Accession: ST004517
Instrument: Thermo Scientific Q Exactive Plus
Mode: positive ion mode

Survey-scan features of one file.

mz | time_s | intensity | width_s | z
214.216 | 803 | 4.3e5 | 3 | -
431.311 | 804 | 1.6e6 | 4 | 1
514.376 | 804 | 9.7e5 | 6 | 2
413.373 | 804 | 6.2e5 | 2 | -
207.190 | 804 | 4.6e5 | 2 | -
471.339 | 805 | 5.9e5 | 3 | 2
570.384 | 806 | 2.7e6 | 5 | 1
449.327 | 806 | 1.5e6 | 3 | 2
311.164 | 806 | 1.1e6 | 3 | -
492.363 | 806 | 9.4e5 | 6 | 2
336.543 | 807 | 3.0e6 | 4 | 2
427.314 | 807 | 2.2e6 | 3 | 2
599.115 | 807 | 1.9e6 | 3 | 1
658.473 | 807 | 1.5e6 | 6 | 1
577.133 | 807 | 1.0e6 | 2 | -
730.530 | 807 | 7.1e5 | 7 | 1
624.606 | 807 | 5.3e5 | 2 | -
357.057 | 807 | 2.1e6 | 3 | 2
470.350 | 807 | 9.9e5 | 6 | 2
642.441 | 807 | 7.6e5 | 6 | 1
378.570 | 807 | 7.4e5 | 3 | -
565.392 | 807 | 4.8e5 | 4 | 2
284.331 | 807 | 4.6e5 | 16 | 1
433.177 | 808 | 3.1e6 | 3 | 1
428.373 | 808 | 2.4e6 | 4 | 1
235.169 | 808 | 2.3e6 | 3 | -
792.566 | 808 | 1.2e6 | 3 | 1
405.300 | 808 | 8.1e5 | 6 | 2
271.227 | 808 | 6.7e5 | 4 | -
448.337 | 808 | 5.6e5 | 6 | 2
342.300 | 808 | 4.7e5 | 3 | -
322.259 | 809 | 3.4e6 | 3 | -
748.540 | 809 | 2.6e6 | 3 | 1
249.185 | 809 | 2.4e6 | 3 | -
327.214 | 809 | 1.9e6 | 3 | -
454.352 | 809 | 7.1e5 | 2 | -
543.377 | 809 | 5.1e5 | 4 | 2
349.258 | 810 | 6.6e5 | 4 | -
366.285 | 811 | 4.6e6 | 4 | 1
410.311 | 811 | 4.0e6 | 4 | 1
498.363 | 811 | 2.0e6 | 4 | 1
371.240 | 811 | 1.5e6 | 4 | 1
522.354 | 811 | 1.2e6 | 4 | 1
542.389 | 811 | 1.2e6 | 5 | 1
415.266 | 811 | 1.0e6 | 4 | -
401.341 | 811 | 9.1e5 | 6 | -
665.444 | 811 | 8.4e5 | 3 | -
312.253 | 811 | 7.7e5 | 3 | -
643.462 | 811 | 7.2e5 | 3 | -
586.415 | 811 | 6.9e5 | 4 | -
414.227 | 811 | 6.3e5 | 3 | -
521.365 | 811 | 4.9e5 | 5 | 2
642.405 | 811 | 4.8e5 | 5 | 1
308.279 | 811 | 3.2e6 | 4 | -
454.337 | 811 | 3.1e6 | 4 | 1
291.253 | 811 | 1.6e6 | 4 | -
357.261 | 811 | 1.5e6 | 3 | -
522.373 | 811 | 5.5e5 | 5 | -
499.352 | 811 | 5.0e5 | 5 | 2
459.292 | 811 | 4.5e5 | 4 | -
621.417 | 812 | 1.7e6 | 3 | -
599.436 | 812 | 1.5e6 | 3 | -
477.340 | 812 | 5.2e5 | 3 | 2
577.392 | 813 | 2.7e6 | 3 | 1
555.410 | 813 | 2.5e6 | 3 | -
500.360 | 813 | 1.2e6 | 3 | -
570.421 | 813 | 7.2e5 | 3 | -
511.383 | 814 | 4.2e6 | 4 | -
614.410 | 814 | 2.9e6 | 5 | 1
478.347 | 814 | 2.9e6 | 3 | 2
281.247 | 814 | 2.6e6 | 4 | -
526.394 | 814 | 1.4e6 | 3 | -
263.237 | 814 | 9.0e5 | 4 | -
653.463 | 814 | 7.1e5 | 5 | 2
197.611 | 814 | 5.0e5 | 6 | -
468.388 | 815 | 2.0e6 | 3 | -
89.058 | 815 | 1.4e6 | 4 | -
269.208 | 815 | 1.1e6 | 2 | -
631.449 | 815 | 8.9e5 | 4 | 2
247.226 | 815 | 8.7e5 | 2 | -
447.821 | 815 | 7.2e5 | 2 | -
385.255 | 815 | 7.0e5 | 2 | -
264.253 | 815 | 6.6e5 | 2 | -
107.070 | 815 | 5.2e5 | 2 | -
795.542 | 815 | 5.1e5 | 5 | 1
685.472 | 815 | 5.0e5 | 5 | -
773.561 | 815 | 4.6e5 | 6 | 1
790.587 | 816 | 3.5e6 | 6 | 1
424.362 | 816 | 2.8e6 | 3 | -
195.122 | 816 | 2.7e6 | 3 | -
482.369 | 816 | 2.1e6 | 3 | -
380.336 | 816 | 2.0e6 | 3 | -
89.060 | 816 | 1.9e6 | 3 | -
239.148 | 816 | 1.8e6 | 3 | -
85.101 | 816 | 1.4e6 | 3 | -
85.100 | 816 | 1.3e6 | 4 | -
609.436 | 816 | 1.2e6 | 5 | 2
97.424 | 816 | 8.9e5 | 4 | -
410.346 | 816 | 6.7e5 | 2 | -
395.798 | 816 | 6.6e5 | 5 | -
99.081 | 816 | 6.0e5 | 4 | -
120.025 | 816 | 5.6e5 | 14 | -
804.567 | 816 | 4.8e5 | 13 | -
894.633 | 816 | 4.8e5 | 3 | -
438.342 | 817 | 1.7e6 | 5 | 1
850.608 | 817 | 1.6e6 | 2 | 1
425.808 | 817 | 1.3e6 | 2 | -
344.256 | 817 | 1.1e6 | 2 | -
99.014 | 817 | 8.1e5 | 20 | -
387.284 | 817 | 6.4e5 | 4 | 2
269.247 | 818 | 1.4e6 | 3 | -
272.258 | 818 | 1.2e6 | 3 | -
532.383 | 818 | 8.3e5 | 2 | -
587.423 | 818 | 7.3e5 | 6 | 2
501.354 | 818 | 6.3e5 | 7 | 1
806.582 | 818 | 3.5e6 | 3 | 1
412.308 | 818 | 2.4e6 | 3 | 2
488.357 | 818 | 1.5e6 | 2 | -
403.795 | 818 | 1.1e6 | 3 | 2
394.316 | 818 | 8.7e5 | 3 | -
353.268 | 818 | 6.5e5 | 3 | -
405.261 | 819 | 3.2e6 | 3 | 1
227.128 | 819 | 1.7e6 | 3 | -
383.279 | 819 | 1.4e6 | 2 | -
565.410 | 819 | 8.6e5 | 6 | 2
121.065 | 819 | 6.5e5 | 3 | -
543.397 | 820 | 1.0e6 | 6 | 2
219.174 | 820 | 6.9e5 | 3 | -
381.782 | 820 | 5.5e5 | 2 | -
373.269 | 820 | 5.4e5 | 3 | -
767.511 | 820 | 5.0e5 | 3 | -
628.425 | 821 | 1.7e6 | 5 | 1
723.485 | 822 | 1.0e6 | 3 | 1
270.242 | 822 | 7.8e5 | 3 | -
521.384 | 822 | 9.8e5 | 7 | 2
600.431 | 822 | 8.2e5 | 4 | 1
700.482 | 822 | 6.5e5 | 6 | -
492.345 | 822 | 5.0e5 | 3 | -
594.412 | 822 | 4.5e5 | 4 | 2
679.459 | 823 | 1.6e6 | 3 | 1
657.477 | 823 | 1.1e6 | 3 | 1
499.371 | 823 | 1.1e6 | 6 | 2
556.405 | 823 | 9.5e5 | 6 | 1
635.433 | 825 | 3.2e6 | 3 | 1
613.451 | 825 | 2.3e6 | 3 | 1
788.571 | 825 | 6.7e5 | 7 | 1
477.357 | 825 | 1.3e6 | 6 | 2
550.386 | 825 | 7.5e5 | 5 | 2
500.359 | 825 | 6.4e5 | 6 | 2
279.159 | 826 | 3.9e6 | 3 | 1
149.023 | 826 | 2.5e6 | 4 | -
478.347 | 826 | 1.7e6 | 3 | -
716.514 | 826 | 1.1e6 | 9 | 1
269.247 | 826 | 1.1e6 | 4 | -
301.141 | 826 | 9.8e5 | 3 | -
528.373 | 826 | 5.9e5 | 6 | 2
607.380 | 826 | 5.3e5 | 3 | -
456.334 | 827 | 2.6e6 | 4 | 2
862.608 | 827 | 5.6e5 | 6 | 1
485.355 | 827 | 5.0e5 | 6 | -
214.216 | 828 | 4.4e6 | 4 | 1
791.156 | 828 | 2.0e6 | 2 | -
540.534 | 828 | 1.3e6 | 55 | 1
769.174 | 828 | 1.3e6 | 2 | -
228.232 | 828 | 1.1e6 | 3 | -
434.293 | 828 | 1.0e6 | 3 | -
704.496 | 828 | 5.1e5 | 6 | 2
479.372 | 828 | 5.0e5 | 3 | -
746.525 | 828 | 4.4e5 | 3 | 1
672.451 | 829 | 2.9e6 | 5 | 1
672.487 | 829 | 1.9e6 | 3 | 1
506.360 | 829 | 8.3e5 | 6 | 2
297.242 | 829 | 4.9e5 | 6 | -
714.498 | 829 | 4.4e5 | 4 | -
341.229 | 829 | 1.8e6 | 3 | -
526.430 | 829 | 1.8e6 | 2 | 1
336.274 | 829 | 1.8e6 | 3 | -
371.276 | 829 | 1.3e6 | 3 | -
519.328 | 829 | 6.9e5 | 3 | -
484.347 | 829 | 5.4e5 | 5 | 2
144.982 | 830 | 4.3e6 | 145 | -
628.462 | 830 | 3.4e6 | 3 | 1
385.255 | 830 | 2.9e6 | 3 | -
806.581 | 830 | 2.8e6 | 3 | 1
146.980 | 830 | 1.9e6 | 143 | -
290.268 | 830 | 1.2e6 | 3 | -
412.308 | 830 | 1.1e6 | 3 | 2
682.483 | 830 | 6.7e5 | 6 | 2
510.363 | 830 | 5.8e5 | 3 | -
515.317 | 830 | 5.4e5 | 3 | -
424.326 | 831 | 4.6e6 | 4 | 1
760.540 | 831 | 4.3e6 | 7 | 1
468.352 | 831 | 4.3e6 | 4 | 1
326.196 | 831 | 3.7e6 | 2 | -
512.378 | 831 | 2.5e6 | 5 | 1
314.287 | 831 | 2.2e6 | 11 | -
344.279 | 831 | 2.1e6 | 4 | 1
89.058 | 831 | 1.6e6 | 5 | -
303.180 | 831 | 1.6e6 | 2 | -
556.405 | 831 | 1.5e6 | 5 | 1
429.282 | 831 | 1.5e6 | 4 | -
767.510 | 831 | 1.3e6 | 2 | -
600.430 | 831 | 1.3e6 | 5 | -
246.137 | 831 | 9.1e5 | 2 | -
644.457 | 831 | 7.1e5 | 8 | -
468.388 | 831 | 5.6e5 | 4 | -
765.496 | 831 | 4.9e5 | 5 | -
720.452 | 831 | 4.7e5 | 6 | -
85.100 | 832 | 1.3e6 | 5 | -
89.060 | 832 | 1.1e6 | 5 | -
660.470 | 832 | 8.9e5 | 4 | 2
638.457 | 832 | 6.6e5 | 6 | 2
473.308 | 832 | 5.1e5 | 8 | -
723.485 | 833 | 1.1e6 | 3 | 1
85.102 | 833 | 9.3e5 | 5 | -
460.349 | 833 | 8.4e5 | 2 | -
676.425 | 833 | 8.3e5 | 7 | -
551.393 | 833 | 4.9e5 | 3 | -
679.459 | 833 | 2.0e6 | 3 | -
848.628 | 834 | 2.6e6 | 8 | 1
394.352 | 834 | 2.4e6 | 3 | -
298.274 | 834 | 1.5e6 | 4 | -
529.380 | 834 | 1.5e6 | 3 | -
632.399 | 834 | 1.3e6 | 3 | -
635.433 | 835 | 3.5e6 | 3 | 1
588.372 | 835 | 1.9e6 | 2 | -
424.818 | 835 | 1.1e6 | 9 | 2
616.443 | 835 | 7.4e5 | 9 | 2
435.809 | 835 | 7.1e5 | 9 | 2
433.331 | 835 | 6.1e5 | 7 | 2
667.459 | 835 | 4.6e5 | 5 | -
507.368 | 836 | 2.5e6 | 5 | 2
569.425 | 836 | 2.4e6 | 4 | -
686.467 | 836 | 1.9e6 | 5 | 1
344.279 | 836 | 1.4e6 | 3 | -
501.339 | 836 | 1.3e6 | 3 | -
349.273 | 836 | 1.0e6 | 4 | -
165.112 | 836 | 1.0e6 | 3 | -
594.431 | 836 | 8.8e5 | 8 | 2
345.237 | 836 | 6.0e5 | 4 | -
485.355 | 836 | 4.2e6 | 4 | 2
544.347 | 836 | 2.5e6 | 3 | -
396.219 | 836 | 1.9e6 | 4 | 1
525.399 | 837 | 4.2e6 | 3 | 1
732.545 | 837 | 2.8e6 | 8 | 1
457.313 | 837 | 2.6e6 | 4 | -
758.524 | 837 | 9.0e5 | 6 | 1
645.445 | 837 | 4.7e5 | 3 | 2
500.321 | 838 | 2.9e6 | 3 | 1
526.430 | 838 | 1.4e6 | 4 | -
572.417 | 838 | 1.0e6 | 7 | 2
519.328 | 838 | 7.8e5 | 2 | -
764.479 | 838 | 7.5e5 | 3 | -
556.405 | 839 | 2.8e6 | 3 | -
482.404 | 839 | 2.6e6 | 4 | 1
550.404 | 839 | 1.5e6 | 6 | 1
454.828 | 839 | 1.1e6 | 3 | -
908.649 | 839 | 9.5e5 | 3 | -
97.423 | 839 | 7.1e5 | 4 | -
432.323 | 839 | 5.4e5 | 7 | -
438.378 | 840 | 4.0e6 | 4 | 1
413.286 | 840 | 3.9e6 | 3 | -
432.815 | 840 | 2.2e6 | 2 | 2
394.352 | 840 | 2.0e6 | 4 | -
85.100 | 840 | 1.8e6 | 4 | -
85.101 | 840 | 1.6e6 | 3 | -
165.112 | 840 | 1.5e6 | 4 | -
774.555 | 840 | 1.1e6 | 5 | 1
89.058 | 840 | 7.6e5 | 4 | -
89.060 | 840 | 7.5e5 | 3 | -
601.419 | 840 | 5.6e5 | 4 | -
431.276 | 840 | 5.0e5 | 3 | -
832.560 | 840 | 4.8e5 | 5 | -
864.623 | 840 | 3.2e6 | 3 | 1
443.806 | 840 | 1.2e6 | 3 | -
720.451 | 840 | 9.5e5 | 4 | -
846.612 | 840 | 8.2e5 | 6 | 1
110.522 | 840 | 7.7e5 | 9 | -
579.407 | 840 | 5.0e5 | 5 | 2
512.378 | 841 | 4.1e6 | 3 | 1
456.295 | 841 | 1.9e6 | 3 | -
378.209 | 841 | 1.8e6 | 3 | -
676.425 | 841 | 1.6e6 | 5 | -
210.121 | 841 | 1.5e6 | 2 | -
528.391 | 841 | 1.3e6 | 8 | 2
649.448 | 841 | 1.0e6 | 5 | -
825.553 | 841 | 8.7e5 | 2 | -
340.303 | 841 | 7.2e5 | 15 | -
702.498 | 841 | 6.5e5 | 5 | 1
97.424 | 841 | 5.8e5 | 5 | -
189.608 | 841 | 5.1e5 | 2 | -
423.810 | 841 | 4.9e5 | 5 | -
419.316 | 842 | 3.7e6 | 3 | 2
369.261 | 842 | 1.9e6 | 3 | -
410.803 | 842 | 1.9e6 | 3 | -
421.794 | 842 | 1.8e6 | 3 | 2
730.494 | 842 | 1.8e6 | 5 | 1
506.378 | 842 | 1.2e6 | 8 | 2
283.224 | 842 | 1.0e6 | 3 | -
550.906 | 842 | 7.1e5 | 7 | -
402.289 | 842 | 6.3e5 | 3 | -
658.472 | 843 | 7.5e5 | 5 | 1
228.232 | 843 | 7.2e5 | 3 | -
632.400 | 843 | 1.8e6 | 5 | 1
781.528 | 843 | 1.1e6 | 3 | 1
388.790 | 843 | 9.4e5 | 3 | -
978.244 | 843 | 6.0e5 | 2 | -
380.277 | 843 | 4.5e5 | 3 | -
320.279 | 844 | 3.1e6 | 3 | -
299.258 | 844 | 2.3e6 | 3 | -
564.295 | 844 | 1.1e6 | 3 | -
605.422 | 844 | 9.9e5 | 6 | -
614.446 | 844 | 8.9e5 | 5 | 1
321.240 | 844 | 7.5e5 | 2 | -
440.321 | 844 | 7.2e5 | 2 | -
535.381 | 844 | 5.5e5 | 5 | 2
583.441 | 844 | 4.5e5 | 5 | 1
588.373 | 845 | 2.6e6 | 3 | 1
737.501 | 845 | 1.7e6 | 3 | 1
570.420 | 845 | 1.3e6 | 4 | -
81.393 | 845 | 1.0e6 | 3 | -
429.282 | 845 | 6.5e5 | 3 | -
715.519 | 845 | 4.9e5 | 3 | -
513.368 | 846 | 6.0e5 | 6 | 2
544.347 | 847 | 3.8e6 | 3 | 1
693.475 | 847 | 2.8e6 | 4 | 1
671.493 | 847 | 8.6e5 | 4 | 1
549.302 | 847 | 7.7e5 | 2 | -
487.323 | 847 | 4.6e5 | 7 | -
380.300 | 847 | 2.9e6 | 3 | 1
818.582 | 847 | 2.8e6 | 7 | 1
524.370 | 847 | 2.5e6 | 6 | 1
561.396 | 847 | 1.9e6 | 6 | -
100.112 | 847 | 8.0e5 | 135 | -
507.368 | 847 | 7.0e5 | 5 | 2
774.556 | 847 | 6.6e5 | 5 | 1
491.355 | 847 | 5.2e5 | 6 | 2
627.467 | 848 | 2.2e6 | 3 | 1
485.356 | 848 | 1.5e6 | 6 | 2
484.365 | 848 | 1.0e6 | 8 | 2
598.451 | 848 | 9.3e5 | 6 | -
99.014 | 848 | 6.5e5 | 18 | -
689.492 | 848 | 5.4e5 | 7 | 2
823.537 | 848 | 4.8e5 | 5 | -
514.421 | 849 | 2.7e6 | 5 | -
200.201 | 849 | 2.2e6 | 3 | 1
463.342 | 849 | 2.1e6 | 4 | 2
500.321 | 850 | 3.8e6 | 4 | 1
505.276 | 850 | 2.2e6 | 6 | 1
394.316 | 850 | 1.7e6 | 4 | -
730.530 | 850 | 1.0e6 | 3 | 1
399.271 | 850 | 9.5e5 | 4 | -
336.274 | 850 | 8.4e5 | 3 | -
88.076 | 850 | 5.4e5 | 51 | -
463.377 | 850 | 4.8e5 | 5 | -
583.441 | 851 | 3.9e6 | 3 | 1
427.357 | 851 | 2.8e6 | 4 | 1
441.329 | 851 | 2.7e6 | 4 | 2
482.368 | 851 | 1.7e6 | 10 | -
744.509 | 851 | 1.1e6 | 4 | 1
614.446 | 851 | 1.0e6 | 5 | 1
628.498 | 851 | 8.7e5 | 3 | -
621.396 | 851 | 7.6e5 | 3 | -
443.297 | 851 | 7.6e5 | 6 | -
686.504 | 851 | 2.4e6 | 3 | 1
438.342 | 851 | 2.1e6 | 5 | 1
165.091 | 851 | 1.6e6 | 5 | -
667.478 | 851 | 6.0e5 | 8 | 2
445.367 | 852 | 2.8e6 | 4 | 1
820.597 | 852 | 1.3e6 | 4 | 1
419.316 | 852 | 1.2e6 | 3 | -
584.472 | 852 | 1.2e6 | 4 | -
110.522 | 852 | 8.6e5 | 8 | -
577.371 | 852 | 8.0e5 | 2 | -
570.420 | 853 | 1.8e6 | 4 | 1
461.250 | 853 | 1.4e6 | 2 | -
470.350 | 853 | 1.4e6 | 6 | 2
816.566 | 853 | 7.8e5 | 6 | 1
645.466 | 853 | 7.7e5 | 6 | 2
690.440 | 853 | 6.9e5 | 3 | -
462.352 | 854 | 4.3e6 | 10 | 2
510.399 | 854 | 3.0e6 | 4 | -
776.572 | 854 | 2.5e6 | 3 | 1
455.334 | 854 | 1.7e6 | 4 | -
906.670 | 854 | 1.3e6 | 9 | 1
464.830 | 854 | 9.9e5 | 9 | 2
513.367 | 854 | 7.2e5 | 5 | -
450.379 | 854 | 5.9e5 | 2 | -
445.326 | 854 | 4.5e5 | 10 | 2
540.446 | 854 | 2.8e6 | 3 | -
448.337 | 854 | 1.6e6 | 5 | 2
453.839 | 854 | 1.5e6 | 10 | 2
533.344 | 854 | 9.3e5 | 3 | -
623.452 | 854 | 8.4e5 | 8 | 2
128.143 | 854 | 7.5e5 | 68 | -
737.500 | 854 | 7.0e5 | 5 | -
558.399 | 854 | 4.9e5 | 6 | -
526.394 | 855 | 2.2e6 | 4 | 1
602.388 | 855 | 1.3e6 | 2 | -
601.439 | 855 | 8.7e5 | 6 | 2
